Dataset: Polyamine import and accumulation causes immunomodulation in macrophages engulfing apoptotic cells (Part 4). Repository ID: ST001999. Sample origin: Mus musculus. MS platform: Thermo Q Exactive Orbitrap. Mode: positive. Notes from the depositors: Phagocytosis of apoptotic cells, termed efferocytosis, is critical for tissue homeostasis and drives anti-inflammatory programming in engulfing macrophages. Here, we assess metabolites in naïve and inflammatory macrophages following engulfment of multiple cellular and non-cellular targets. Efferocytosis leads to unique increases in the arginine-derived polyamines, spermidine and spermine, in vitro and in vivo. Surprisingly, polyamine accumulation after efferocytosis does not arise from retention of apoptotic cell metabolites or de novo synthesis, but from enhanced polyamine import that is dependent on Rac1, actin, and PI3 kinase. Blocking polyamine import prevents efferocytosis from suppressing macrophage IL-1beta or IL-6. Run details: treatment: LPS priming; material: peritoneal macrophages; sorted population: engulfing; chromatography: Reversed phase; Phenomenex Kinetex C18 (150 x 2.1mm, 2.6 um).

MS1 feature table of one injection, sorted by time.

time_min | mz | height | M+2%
1.81 | 113.108 | 5.6e5 | -
1.81 | 240.180 | 5.5e5 | -
1.81 | 186.149 | 5.3e5 | -
1.81 | 181.988 | 4.5e5 | -
1.81 | 258.169 | 3.8e5 | -
1.81 | 178.990 | 3.4e5 | -
1.81 | 114.017 | 3.4e5 | -
1.81 | 125.530 | 2.5e5 | -
1.81 | 293.999 | 2.4e5 | -
1.81 | 182.022 | 2.2e5 | -
1.81 | 123.049 | 2.2e5 | -
1.81 | 100.113 | 2.2e5 | -
1.81 | 169.133 | 2.0e5 | -
1.81 | 275.232 | 1.9e5 | -
1.81 | 230.138 | 1.8e5 | -
1.81 | 207.017 | 1.7e5 | -
1.81 | 196.993 | 1.6e5 | -
1.81 | 119.086 | 1.3e5 | -
1.81 | 193.504 | 1.3e5 | -
1.81 | 221.993 | 1.1e5 | -
1.81 | 151.096 | 1.0e5 | -
1.81 | 87.092 | 9.4e4 | -
1.81 | 143.070 | 9.2e4 | -
1.81 | 138.066 | 9.1e4 | -
1.81 | 126.091 | 9.0e4 | -
1.81 | 137.107 | 9.0e4 | -
1.81 | 178.122 | 8.5e4 | -
1.81 | 184.485 | 8.3e4 | -
1.81 | 85.029 | 6.8e4 | -
1.81 | 226.012 | 1.3e6 | 40
1.81 | 181.014 | 1.1e6 | -
1.81 | 132.035 | 9.4e5 | -
1.81 | 212.143 | 9.0e5 | -
1.81 | 141.138 | 7.7e5 | -
1.81 | 215.983 | 6.7e5 | -
1.81 | 153.993 | 6.1e5 | -
1.81 | 112.520 | 5.7e5 | -
1.81 | 133.530 | 4.6e5 | -
1.81 | 110.522 | 3.4e5 | -
1.81 | 217.979 | 3.4e5 | -
1.81 | 112.518 | 2.7e5 | -
1.81 | 300.277 | 2.4e5 | -
1.81 | 137.096 | 2.3e5 | -
1.81 | 136.531 | 1.9e5 | -
1.81 | 169.086 | 1.8e5 | -
1.81 | 288.180 | 1.7e5 | -
1.81 | 102.128 | 1.6e5 | -
1.81 | 228.159 | 1.5e5 | -
1.81 | 300.289 | 1.5e5 | -
1.81 | 98.097 | 1.2e5 | -
1.81 | 202.509 | 1.2e5 | -
1.81 | 151.086 | 1.1e5 | -
1.81 | 157.086 | 1.1e5 | -
1.81 | 91.009 | 1.0e5 | -
1.81 | 85.040 | 9.1e4 | -
1.81 | 96.045 | 8.9e4 | -
1.81 | 126.103 | 8.6e4 | -
1.81 | 235.093 | 8.1e4 | -
1.81 | 108.081 | 6.0e4 | -
1.81 | 118.028 | 6.0e4 | -
1.82 | 198.017 | 6.5e5 | -
1.82 | 91.505 | 5.6e5 | -
1.82 | 116.107 | 5.5e5 | -
1.82 | 251.185 | 5.0e5 | -
1.82 | 69.046 | 3.7e5 | -
1.82 | 165.983 | 3.2e5 | -
1.82 | 116.524 | 3.1e5 | -
1.82 | 237.019 | 2.2e5 | -
1.82 | 214.012 | 1.9e5 | -
1.82 | 85.068 | 1.7e5 | -
1.82 | 296.242 | 1.6e5 | -
1.82 | 182.190 | 1.3e5 | -
1.82 | 138.102 | 9.9e4 | -
1.82 | 113.017 | 1.2e6 | -
1.82 | 353.116 | 5.9e5 | -
1.82 | 183.010 | 4.2e5 | -
1.82 | 128.107 | 4.1e5 | -
1.82 | 218.211 | 4.0e5 | -
1.82 | 133.033 | 3.7e5 | -
1.82 | 200.012 | 3.0e5 | -
1.82 | 139.123 | 3.0e5 | -
1.82 | 160.983 | 2.5e5 | -
1.82 | 273.166 | 2.5e5 | -
1.82 | 102.067 | 2.5e5 | -
1.82 | 260.185 | 2.3e5 | -
1.82 | 144.077 | 1.9e5 | -
1.82 | 185.989 | 1.9e5 | -
1.82 | 109.076 | 1.9e5 | -
1.82 | 224.988 | 1.7e5 | -
1.82 | 137.037 | 1.6e5 | -
1.82 | 291.227 | 1.6e5 | -
1.82 | 89.009 | 1.5e5 | -
1.82 | 184.133 | 1.5e5 | -
1.82 | 152.082 | 1.4e5 | -
1.82 | 169.122 | 1.3e5 | -
1.82 | 143.981 | 1.2e5 | -
1.82 | 195.019 | 1.2e5 | -
1.82 | 69.994 | 1.2e5 | -
1.82 | 211.132 | 1.2e5 | -
1.82 | 137.132 | 1.1e5 | -
1.82 | 209.013 | 1.1e5 | -
1.82 | 354.931 | 1.0e5 | -
1.82 | 326.936 | 9.3e4 | -
1.82 | 230.004 | 9.2e4 | -
1.82 | 184.017 | 8.8e4 | -
1.82 | 129.091 | 7.7e4 | -
1.82 | 137.060 | 7.0e4 | -
1.82 | 209.117 | 6.5e4 | -
1.83 | 213.141 | 8.1e5 | -
1.83 | 342.014 | 1.9e5 | -
1.83 | 242.174 | 1.9e5 | -
1.83 | 352.232 | 1.5e5 | -
1.83 | 219.975 | 1.1e5 | -
1.83 | 227.164 | 9.0e4 | -
1.83 | 92.504 | 8.8e4 | -
1.83 | 136.021 | 8.6e4 | -
1.83 | 334.221 | 8.0e4 | -
1.84 | 341.242 | 3.9e5 | -
1.84 | 216.159 | 3.7e5 | -
1.84 | 198.148 | 3.3e5 | -
1.84 | 261.216 | 2.1e5 | -
1.84 | 418.326 | 2.1e5 | -
1.84 | 294.190 | 1.6e5 | -
1.84 | 534.168 | 1.4e5 | -
1.84 | 120.026 | 1.4e5 | -
1.84 | 138.055 | 8.7e4 | -
1.84 | 154.097 | 8.1e4 | -
1.84 | 248.056 | 8.0e4 | -
1.84 | 150.102 | 7.8e4 | -
1.84 | 135.066 | 7.6e4 | -
1.84 | 332.206 | 7.6e4 | -
1.84 | 126.055 | 7.1e4 | -
1.84 | 118.123 | 6.5e4 | -
1.84 | 114.074 | 1.2e6 | -
1.84 | 302.304 | 4.9e5 | -
1.84 | 115.123 | 4.3e5 | -
1.84 | 110.072 | 4.0e5 | -
1.84 | 218.120 | 3.1e5 | -
1.84 | 108.023 | 3.0e5 | -
1.84 | 153.054 | 1.9e5 | -
1.84 | 316.211 | 1.8e5 | -
1.84 | 219.137 | 1.6e5 | -
1.84 | 73.085 | 1.6e5 | -
1.84 | 184.181 | 1.5e5 | -
1.84 | 113.519 | 1.3e5 | -
1.84 | 318.227 | 1.3e5 | -
1.84 | 308.206 | 1.2e5 | -
1.84 | 136.087 | 9.9e4 | -
1.84 | 288.216 | 8.8e4 | -
1.84 | 360.237 | 8.2e4 | -
1.84 | 388.268 | 6.3e4 | -
1.84 | 314.195 | 5.7e4 | -
1.85 | 194.117 | 2.0e5 | -
1.85 | 353.221 | 8.9e4 | -
1.85 | 182.017 | 7.8e4 | -
1.85 | 345.226 | 1.8e5 | -
1.85 | 231.206 | 1.1e5 | -
1.86 | 252.216 | 2.6e5 | -
1.86 | 190.071 | 8.2e4 | -
1.86 | 202.143 | 1.2e6 | -
1.86 | 247.201 | 9.1e5 | -
1.86 | 186.148 | 4.6e5 | -
1.86 | 207.159 | 4.3e5 | -
1.86 | 170.117 | 3.8e5 | -
1.86 | 390.284 | 2.5e5 | -
1.86 | 309.226 | 2.4e5 | -
1.86 | 305.243 | 2.2e5 | -
1.86 | 305.093 | 1.8e5 | -
1.86 | 402.357 | 1.7e5 | -
1.86 | 197.117 | 1.7e5 | -
1.86 | 274.200 | 1.6e5 | -
1.86 | 372.242 | 1.5e5 | -
1.86 | 167.107 | 1.5e5 | -
1.86 | 125.090 | 1.4e5 | -
1.86 | 143.154 | 1.4e5 | -
1.86 | 289.248 | 1.4e5 | -
1.86 | 302.195 | 1.3e5 | -
1.86 | 141.102 | 1.1e5 | -
1.86 | 374.253 | 1.1e5 | -
1.86 | 148.087 | 1.1e5 | -
1.86 | 354.284 | 1.1e5 | -
1.86 | 165.113 | 1.0e5 | -
1.86 | 224.185 | 9.8e4 | -
1.86 | 132.048 | 9.4e4 | -
1.86 | 208.096 | 8.9e4 | -
1.86 | 330.227 | 8.5e4 | -
1.86 | 85.061 | 7.7e4 | -
1.86 | 157.133 | 7.7e4 | -
1.86 | 250.147 | 7.1e4 | -
1.86 | 155.081 | 7.1e4 | -
1.86 | 165.091 | 7.0e4 | -
1.86 | 157.122 | 6.3e4 | -
1.87 | 107.071 | 4.4e5 | -
1.87 | 256.190 | 3.6e5 | -
1.87 | 135.080 | 1.8e5 | -
1.87 | 275.232 | 1.7e5 | -
1.87 | 224.011 | 1.5e5 | -
1.87 | 326.253 | 1.3e5 | -
1.87 | 123.117 | 1.3e5 | -
1.87 | 290.195 | 1.1e5 | -
